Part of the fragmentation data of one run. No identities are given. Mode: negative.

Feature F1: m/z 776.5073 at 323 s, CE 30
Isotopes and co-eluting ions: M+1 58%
strong (>30%): 269.250 281.248 291.198 359.921
medium (5-30%): 309.110

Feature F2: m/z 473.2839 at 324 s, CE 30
strong (>30%): 59.014 473.283
medium (5-30%): 57.035 87.009 211.116

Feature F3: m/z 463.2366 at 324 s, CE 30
strong (>30%): 59.014 87.009 283.266 440.905

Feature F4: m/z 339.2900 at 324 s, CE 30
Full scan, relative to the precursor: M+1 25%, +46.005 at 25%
strong (>30%): 339.294
medium (5-30%): 159.979 230.261 264.906

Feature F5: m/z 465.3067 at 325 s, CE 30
strong (>30%): 59.014 330.083
medium (5-30%): 94.445 136.209 196.380 337.470

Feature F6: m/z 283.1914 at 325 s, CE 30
strong (>30%): 83.050

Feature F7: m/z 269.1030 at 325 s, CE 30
strong (>30%): 83.954

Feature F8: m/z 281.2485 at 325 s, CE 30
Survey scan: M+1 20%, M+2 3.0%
strong (>30%): 281.249
weak (<5%): 281.183 281.330

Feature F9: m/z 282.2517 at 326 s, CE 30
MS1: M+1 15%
strong (>30%): 282.252
medium (5-30%): 57.035 96.913
weak (<5%): 241.027

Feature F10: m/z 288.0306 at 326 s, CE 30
strong (>30%): 59.014
medium (5-30%): 203.973 227.974
weak (<5%): 97.066 111.935 185.962 191.155 193.771 199.774 217.157 228.981

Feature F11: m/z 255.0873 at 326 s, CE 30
strong (>30%): 87.008

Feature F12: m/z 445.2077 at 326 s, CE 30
strong (>30%): 59.014 87.009
medium (5-30%): 57.806 64.856 67.708 69.839 74.460 79.271 211.455

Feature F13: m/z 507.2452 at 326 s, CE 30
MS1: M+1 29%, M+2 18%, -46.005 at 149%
strong (>30%): 293.070
medium (5-30%): 61.988 167.882 204.102 251.255

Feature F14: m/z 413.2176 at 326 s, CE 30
strong (>30%): 59.014 75.008 337.313
medium (5-30%): 56.732 65.208

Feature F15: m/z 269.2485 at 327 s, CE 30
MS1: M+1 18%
strong (>30%): 269.248
weak (<5%): 269.175 269.184 269.217 269.322

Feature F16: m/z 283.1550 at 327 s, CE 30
strong (>30%): 283.264
weak (<5%): 283.199 283.347

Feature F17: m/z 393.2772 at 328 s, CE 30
strong (>30%): 52.304 60.559 100.685 256.954 287.493 379.738

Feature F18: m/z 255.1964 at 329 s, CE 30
strong (>30%): 255.198
medium (5-30%): 173.046

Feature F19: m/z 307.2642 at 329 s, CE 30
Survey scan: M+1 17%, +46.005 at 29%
strong (>30%): 307.264
medium (5-30%): 91.075 154.008 264.750

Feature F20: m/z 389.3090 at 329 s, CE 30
strong (>30%): 59.014
medium (5-30%): 64.098 87.009 265.004

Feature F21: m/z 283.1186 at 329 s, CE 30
strong (>30%): 283.264
weak (<5%): 282.252 283.198 283.330 283.346

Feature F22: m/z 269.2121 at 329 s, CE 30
strong (>30%): 269.249
weak (<5%): 269.173 269.221 269.324

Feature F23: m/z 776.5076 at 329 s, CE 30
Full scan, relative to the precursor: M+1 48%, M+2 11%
strong (>30%): 269.250 291.198
medium (5-30%): 171.103 196.038 209.119 215.222 309.208 476.152 700.415

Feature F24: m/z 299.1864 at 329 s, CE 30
strong (>30%): 59.014 87.009 217.004 299.189

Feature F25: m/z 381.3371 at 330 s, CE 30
strong (>30%): 381.341
medium (5-30%): 277.992 278.138 362.079

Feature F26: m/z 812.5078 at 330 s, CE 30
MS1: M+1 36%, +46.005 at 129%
strong (>30%): 186.883 190.883 283.263 743.934 812.513

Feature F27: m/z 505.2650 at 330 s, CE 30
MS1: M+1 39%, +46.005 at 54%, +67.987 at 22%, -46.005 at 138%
strong (>30%): 59.014 87.009 98.113 145.827

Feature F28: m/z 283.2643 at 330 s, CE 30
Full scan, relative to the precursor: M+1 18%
strong (>30%): 283.264
weak (<5%): 283.198 283.330 283.347

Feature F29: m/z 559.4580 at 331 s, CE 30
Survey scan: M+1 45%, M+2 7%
strong (>30%): 93.090 115.829 206.801 481.823

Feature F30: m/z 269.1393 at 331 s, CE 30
strong (>30%): 269.249
weak (<5%): 269.173 269.324

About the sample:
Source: Caenorhabditis elegans
Mass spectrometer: Thermo Orbitrap ID-X Tribrid
Material: whole worms (day 1 adults)
Method: negative mode lipidomics, C18
Genotype: wild type
Time: day 1 adult
Medium: NGM plates with OP50, 51 mM NaCl
Sample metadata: sample source: C.Elegans tissue
Title: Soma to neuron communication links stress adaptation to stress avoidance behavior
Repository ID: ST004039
